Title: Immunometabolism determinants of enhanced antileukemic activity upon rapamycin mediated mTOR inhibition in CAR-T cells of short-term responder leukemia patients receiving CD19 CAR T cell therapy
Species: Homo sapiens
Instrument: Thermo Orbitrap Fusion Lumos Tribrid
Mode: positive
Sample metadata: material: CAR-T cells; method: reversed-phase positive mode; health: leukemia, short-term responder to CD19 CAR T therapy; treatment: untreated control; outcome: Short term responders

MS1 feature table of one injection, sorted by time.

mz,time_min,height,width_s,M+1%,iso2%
503.108,16.83,8.2e5,11,-,-
403.173,16.83,7.6e5,16,-,-
363.178,16.83,7.1e5,10,-,-
484.259,16.83,7.0e5,11,-,-
314.166,16.83,6.8e5,13,-,-
276.181,16.83,6.5e5,9,-,-
359.206,16.83,6.2e5,11,-,-
434.239,16.83,6.1e5,11,-,-
248.059,16.83,6.0e5,6,-,-
415.173,16.83,5.2e5,6,-,-
221.117,16.83,4.6e5,2,-,-
387.237,16.83,4.4e5,5,-,-
395.388,16.84,1.9e6,7,21,-
271.115,16.84,1.4e6,22,-,-
365.194,16.84,1.4e6,40,-,-
781.187,16.84,1.2e6,8,64,68
826.595,16.84,1.2e6,21,47,-
401.157,16.84,8.9e5,21,-,-
417.371,16.84,8.4e5,6,-,-
175.112,16.84,7.9e5,31,-,-
797.161,16.84,7.6e5,8,80,-
463.415,16.84,7.1e5,5,-,-
343.211,16.84,7.0e5,7,-,-
326.166,16.84,6.4e5,14,-,-
329.136,16.84,6.4e5,6,-,-
459.200,16.84,6.0e5,18,-,-
337.126,16.84,5.6e5,5,-,-
287.089,16.84,5.5e5,5,-,-
225.149,16.84,4.8e5,11,-,-
478.301,16.84,4.5e5,7,-,-
342.161,16.85,8.1e5,35,-,-
299.185,16.85,5.3e5,4,-,-
181.086,16.85,5.1e5,9,-,-
185.117,16.85,4.0e5,4,-,-
761.588,16.86,6.3e5,9,-,-
780.553,16.86,5.7e5,10,-,-
599.341,16.86,3.5e5,6,-,-
290.196,16.87,5.4e5,8,-,-
327.216,16.87,5.1e5,7,-,-
802.595,16.88,1.8e6,29,55,-
